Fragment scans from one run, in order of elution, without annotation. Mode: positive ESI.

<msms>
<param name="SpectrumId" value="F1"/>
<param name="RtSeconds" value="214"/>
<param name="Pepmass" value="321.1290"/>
<mz>321.1321 305.1712 207.1040 191.0942 303.1687 279.0966 244.1648 258.1194 303.2128 211.1398 287.1561 167.1072 295.1050 293.1006</mz>
<intensity>100 26 12 12 11 10 10 10 9 9 9 8 6 5</intensity>
</msms>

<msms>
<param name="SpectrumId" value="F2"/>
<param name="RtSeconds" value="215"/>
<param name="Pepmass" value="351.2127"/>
<mz>349.1980 332.1499 349.1453 209.1151 347.1078 277.1429 172.1051 183.0834 307.0227 223.0601 213.1367 326.0704 197.1119 267.1726 279.1876 333.1335 253.1742 183.1091 193.0828 245.1283 205.1622 316.2066</mz>
<intensity>100 61 54 49 49 48 46 42 42 41 39 36 34 32 32 31 30 29 28 25 24 23</intensity>
</msms>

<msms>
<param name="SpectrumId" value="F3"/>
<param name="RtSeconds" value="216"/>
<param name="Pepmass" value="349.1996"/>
<mz>313.1559 314.1743 105.0258 347.1808 201.1252 239.1345 332.2270 109.0982 330.1201 247.0467 257.0853 347.1392 303.1648 175.1141 232.0567 283.0192 289.1004 217.1275 121.1000 331.1782 167.0859 211.1037</mz>
<intensity>100 58 57 56 55 53 50 49 48 46 41 41 40 39 38 38 38 34 33 33 30 29</intensity>
</msms>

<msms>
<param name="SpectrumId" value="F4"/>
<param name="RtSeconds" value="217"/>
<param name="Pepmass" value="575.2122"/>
<mz>365.1359 337.1047 337.0640 261.1049 335.1513 366.1337 167.0684 224.1460 233.0774 206.0812 366.0640 280.1505 572.2406 275.0783 338.0987 409.1762 365.2025 249.1002 231.0882 329.0554 249.0470 265.0364</mz>
<intensity>100 32 20 18 14 13 13 11 10 9 9 9 9 9 8 8 8 8 8 8 8 7</intensity>
</msms>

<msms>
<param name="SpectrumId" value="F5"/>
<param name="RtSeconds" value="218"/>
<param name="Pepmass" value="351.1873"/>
<mz>349.1957 159.0845 349.1536 319.1188 151.1078 171.0983 211.1399 332.1921 144.0938 333.1862 227.1699 287.1666 333.3104 311.1761 220.0881 277.0900 133.1025 193.1206 335.1611 211.1134 213.1105 229.0490</mz>
<intensity>100 76 60 52 47 46 45 45 44 43 42 42 42 39 37 36 35 33 33 31 30 29</intensity>
</msms>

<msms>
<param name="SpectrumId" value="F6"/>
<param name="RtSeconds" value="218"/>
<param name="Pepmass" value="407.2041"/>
<mz>293.1301 405.1909 405.2434 405.1516 389.2039 305.1031 251.1284 387.2061 389.1220 149.0550 389.1633 210.0827 272.0987 390.2184 283.1363 215.1310 225.0883 249.1141 233.1308 366.1393 269.1457 318.1215</mz>
<intensity>100 82 77 66 65 52 49 46 44 43 41 40 40 40 39 38 38 38 37 37 36 35</intensity>
</msms>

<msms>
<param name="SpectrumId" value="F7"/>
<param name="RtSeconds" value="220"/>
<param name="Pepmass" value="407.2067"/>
<mz>407.2024 251.1227 405.1920 293.1120 405.1512 283.1982 287.0485 389.2089 392.2018 205.0781 270.1619 235.0962 172.0845 387.2296 261.0966 346.1305 189.1096 389.1631 105.0716 391.1888 223.1234 231.1188</mz>
<intensity>100 43 38 23 20 18 18 18 18 18 17 17 16 16 15 15 15 15 14 14 14 14</intensity>
</msms>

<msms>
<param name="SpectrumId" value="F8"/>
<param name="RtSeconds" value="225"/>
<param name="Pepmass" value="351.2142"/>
<mz>351.2121 211.1244 333.1958 349.1519 349.1954 105.0335 167.0930 313.1081 246.9974 332.1310 349.2189 109.0490 213.0910 285.1386 193.1153 348.2085 251.1539 322.0632 193.1304 99.0471 165.0961 330.1356</mz>
<intensity>100 13 8 6 5 5 5 5 5 4 4 4 4 4 4 4 4 4 3 3 3 3</intensity>
</msms>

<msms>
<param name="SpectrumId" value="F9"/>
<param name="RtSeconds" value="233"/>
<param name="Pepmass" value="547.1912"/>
<mz>337.1031 338.0982 233.0791 339.1203 335.1703</mz>
<intensity>100 18 15 6 5</intensity>
</msms>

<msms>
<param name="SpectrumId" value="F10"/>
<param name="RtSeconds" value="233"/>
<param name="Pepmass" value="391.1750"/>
<mz>373.2237 245.1329 389.1948 213.1054 389.2304 233.1463 154.0690 329.1107 375.1408 231.1315 232.1249 123.0786 125.0997 217.1500 355.1780 260.1886 339.0610 180.1155 203.1225 207.1440 337.1175 340.1281</mz>
<intensity>100 83 71 59 50 44 42 41 41 39 38 37 36 35 35 32 32 31 31 30 30 30</intensity>
</msms>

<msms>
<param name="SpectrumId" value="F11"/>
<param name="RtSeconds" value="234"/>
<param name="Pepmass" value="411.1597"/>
<mz>409.2479 395.2401 182.1334 409.2161 191.0742 225.1228 181.0653 335.0656 173.0877 211.1382 341.0872 135.0296 291.0859 299.1419 95.0475 351.0915 374.1697 267.9888 231.2033 293.1289 262.1745 375.1578</mz>
<intensity>100 56 44 44 43 39 38 38 37 37 37 35 35 35 35 34 33 33 32 32 30 30</intensity>
</msms>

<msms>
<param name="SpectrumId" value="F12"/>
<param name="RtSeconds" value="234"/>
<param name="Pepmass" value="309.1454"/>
<mz>309.1441 125.0933 291.1945 93.0683 189.1765 261.1901 172.0885 173.0839 293.2173 195.0832 193.1247 231.0569 153.0939 250.0957 229.0882 161.0613 166.0540 262.1337 294.2358 290.2087 256.0859 289.1967</mz>
<intensity>100 46 45 34 34 31 31 31 30 29 27 27 26 25 24 23 23 23 23 21 21 20</intensity>
</msms>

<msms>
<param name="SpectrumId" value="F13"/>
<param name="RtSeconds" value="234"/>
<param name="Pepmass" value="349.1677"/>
<mz>311.2207 293.1677 313.2177 333.2085 168.1117 105.0367 109.0970 313.1667 195.0976 154.0298 285.0019 251.1168 309.1296 181.0968 199.1096 226.0268 173.1159 347.1568 213.1207 165.1003 332.2784 289.1836</mz>
<intensity>100 89 87 79 78 74 73 70 67 66 66 63 61 59 59 59 57 52 47 45 45 43</intensity>
</msms>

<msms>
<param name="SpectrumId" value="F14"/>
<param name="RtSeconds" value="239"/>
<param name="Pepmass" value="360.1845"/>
<mz>163.0744 163.0458 105.0332 323.1728 343.1460 155.1100 227.1256 340.2242 147.0361 167.0393 215.1628 123.0711 150.0712 164.0422 261.2019 95.0452 131.0574 165.0961 196.1181 245.0831 149.0827 326.2056</mz>
<intensity>100 19 18 11 11 11 10 10 9 9 8 8 8 8 8 7 7 7 7 7 6 6</intensity>
</msms>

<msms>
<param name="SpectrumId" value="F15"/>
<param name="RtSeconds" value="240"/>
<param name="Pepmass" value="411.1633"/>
<mz>411.1670 149.0575 409.1773 409.2130 93.0711 174.0513 157.1136 409.2591 105.0677 125.0928 216.1423 187.0692 409.0577 375.1943 257.0275 205.1110 409.1000 138.0966 296.0918 343.0779 179.1454 208.1660</mz>
<intensity>100 33 26 25 22 22 19 19 19 19 18 18 18 18 17 16 16 15 15 15 14 14</intensity>
</msms>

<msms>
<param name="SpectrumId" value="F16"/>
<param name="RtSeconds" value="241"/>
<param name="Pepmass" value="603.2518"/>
<mz>365.1353 261.1085 366.1388 366.1189 262.1125 365.2012</mz>
<intensity>100 37 16 13 8 5</intensity>
</msms>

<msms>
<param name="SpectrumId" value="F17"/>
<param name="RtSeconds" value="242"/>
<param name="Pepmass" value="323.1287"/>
<mz>281.1260 249.0657 282.1104 163.0734 175.0699 215.0312 285.1508 171.0829 95.0389 179.0064 179.0857 197.0523 201.0918 203.1438 105.0256 220.0981 181.0914 313.1007 177.0938 187.0819 321.1752 221.0765</mz>
<intensity>100 44 43 29 27 24 21 18 18 18 15 15 15 14 14 14 14 14 14 14 13 12</intensity>
</msms>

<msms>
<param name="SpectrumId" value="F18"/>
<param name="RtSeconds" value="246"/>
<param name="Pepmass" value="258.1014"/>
<mz>163.0751 164.0777 240.1290 106.0372 215.0209 239.1310 173.0477 105.0287 160.9883 181.1630 214.9935 95.0863 222.1202 258.1036 115.0797 168.1520 199.0636 179.0038 197.0096 239.0857 216.0329 118.0942</mz>
<intensity>100 71 55 39 31 19 16 16 16 15 14 14 13 13 12 11 11 10 10 10 10 9</intensity>
</msms>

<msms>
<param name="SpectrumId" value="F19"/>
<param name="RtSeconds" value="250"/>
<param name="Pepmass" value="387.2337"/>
<mz>387.2373 171.0909 295.1875 351.1474 278.0950 211.1298 199.0857 239.1778 333.2111 203.0730 251.1141 263.1101 343.1892 127.1025 167.0714 95.0825 175.0941 189.0845 339.1214 371.2082 233.0621 334.1971</mz>
<intensity>100 36 32 30 28 25 24 23 21 20 20 20 20 20 20 19 19 19 19 19 19 19</intensity>
</msms>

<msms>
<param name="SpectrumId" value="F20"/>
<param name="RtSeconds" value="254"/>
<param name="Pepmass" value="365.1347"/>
<mz>365.1339 347.2225 183.1062 349.2014 137.0618 363.1832 189.0892 344.9720 289.2220 233.9804 339.2308 363.1398 293.1863 184.0702 346.2085 363.2524 167.0467 185.0454 187.0859 345.1889 162.0698 204.1082</mz>
<intensity>100 5 4 3 3 3 2 2 2 2 2 2 2 2 2 2 2 2 2 2 2 2</intensity>
</msms>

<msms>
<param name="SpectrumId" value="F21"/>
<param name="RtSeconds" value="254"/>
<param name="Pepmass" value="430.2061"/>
<mz>235.1301 227.1290 295.1489 245.1413 175.1133 149.0635 189.1149 203.0925 236.1329 239.1094 267.0544 355.1696 415.2069 413.2079 296.1621 201.0576 215.1094 225.1109 179.1004 95.0832 227.1060 147.1107</mz>
<intensity>100 90 90 42 39 35 33 33 29 27 27 25 25 24 24 23 20 20 20 19 19 19</intensity>
</msms>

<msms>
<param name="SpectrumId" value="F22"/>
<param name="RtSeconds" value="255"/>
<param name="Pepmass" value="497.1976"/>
<mz>259.0945 261.1073 497.2001 161.0993 262.1115 260.0933 239.1236 437.1600 182.0500 217.1236 95.0540 227.1200 377.1587 454.1586 129.0947 257.0710 437.0968 307.0755 93.0685 188.1051 337.1053 317.0873</mz>
<intensity>100 76 37 11 10 10 10 9 9 9 8 8 8 7 7 7 7 7 7 7 7 6</intensity>
</msms>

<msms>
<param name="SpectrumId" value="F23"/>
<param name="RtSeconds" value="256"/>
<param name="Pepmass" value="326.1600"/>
<mz>149.0626 109.0606 240.1254 243.1671 107.0531 275.0860 185.1521 223.1293 129.0761 326.1625 167.0708 173.0828 324.2180 95.0856 143.0795 235.1526 308.1971 149.0308 181.1218 194.0762 259.0572 279.1367</mz>
<intensity>100 31 31 30 28 28 27 27 27 26 24 24 24 24 24 24 23 22 22 22 22 22</intensity>
</msms>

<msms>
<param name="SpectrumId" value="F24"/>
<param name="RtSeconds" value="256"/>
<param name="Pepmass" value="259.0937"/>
<mz>259.0918 241.1444 235.0720 149.1254 161.0443 99.0452 206.1603 145.0160 195.1751 121.0919 160.9360 179.0349 85.1031 210.0603 240.1717 257.2409 168.1525 237.2059 137.0588 173.8068 199.0972 253.1064</mz>
<intensity>100 2 1 1 1 1 1 1 1 1 1 1 1 1 1 1 1 1 1 1 1 1</intensity>
</msms>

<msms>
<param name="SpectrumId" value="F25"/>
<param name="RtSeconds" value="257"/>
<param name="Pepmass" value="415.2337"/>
<mz>261.1118 259.0948 415.2304 413.2367 227.1320 261.0666 189.1143 381.2304 126.0941 241.0911 257.1058 249.0513 397.1332 99.0231 331.1843 380.2051 139.0743 207.1345 319.0866 207.1181 226.1314 221.0947</mz>
<intensity>100 83 70 29 26 25 24 24 21 17 17 17 17 16 16 16 15 15 15 15 15 15</intensity>
</msms>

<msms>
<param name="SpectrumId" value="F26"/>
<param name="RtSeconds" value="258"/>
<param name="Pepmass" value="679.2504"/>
<mz>365.1351 337.1041 366.1452 367.1522 338.1012 365.0682 365.1926</mz>
<intensity>100 47 19 5 5 4 4</intensity>
</msms>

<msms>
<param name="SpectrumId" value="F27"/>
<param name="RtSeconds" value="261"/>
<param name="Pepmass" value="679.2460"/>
<mz>365.1360 337.1058 366.1377 338.1127 337.0375 367.1409 339.1081 365.0493</mz>
<intensity>100 42 20 13 6 5 5 5</intensity>
</msms>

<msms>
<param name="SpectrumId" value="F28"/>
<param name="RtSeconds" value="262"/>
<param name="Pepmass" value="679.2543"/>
<mz>365.1341 337.1045 366.1352 338.1076 351.2098 365.0630 677.2639 354.2296</mz>
<intensity>100 54 29 17 7 5 4 4</intensity>
</msms>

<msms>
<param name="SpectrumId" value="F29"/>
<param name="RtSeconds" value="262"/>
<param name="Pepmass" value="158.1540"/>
<mz>158.1567 141.0857 95.0879 106.9882 123.1061 124.9993 141.1181 123.0778</mz>
<intensity>100 26 17 15 15 12 11 9</intensity>
</msms>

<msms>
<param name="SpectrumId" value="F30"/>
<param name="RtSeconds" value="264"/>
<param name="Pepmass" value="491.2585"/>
<mz>227.1283 175.1026 284.1586 135.1135 251.1142 489.2356 181.1100 317.1602 337.1130 399.1421 171.0001 473.2617 303.1416 335.1908 233.0801 471.2743 333.1616 355.1749 391.2641 337.0073 193.1247 265.1134</mz>
<intensity>100 68 47 41 40 38 37 37 36 34 34 34 31 30 29 28 28 28 28 26 25 25</intensity>
</msms>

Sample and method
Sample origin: Homo sapiens
Mass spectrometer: maXis
Material: skin swab
Treatment: decomposition of donor body outdoors
Method: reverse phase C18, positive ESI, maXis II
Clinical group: deceased
Extract: 80% methanol
Project: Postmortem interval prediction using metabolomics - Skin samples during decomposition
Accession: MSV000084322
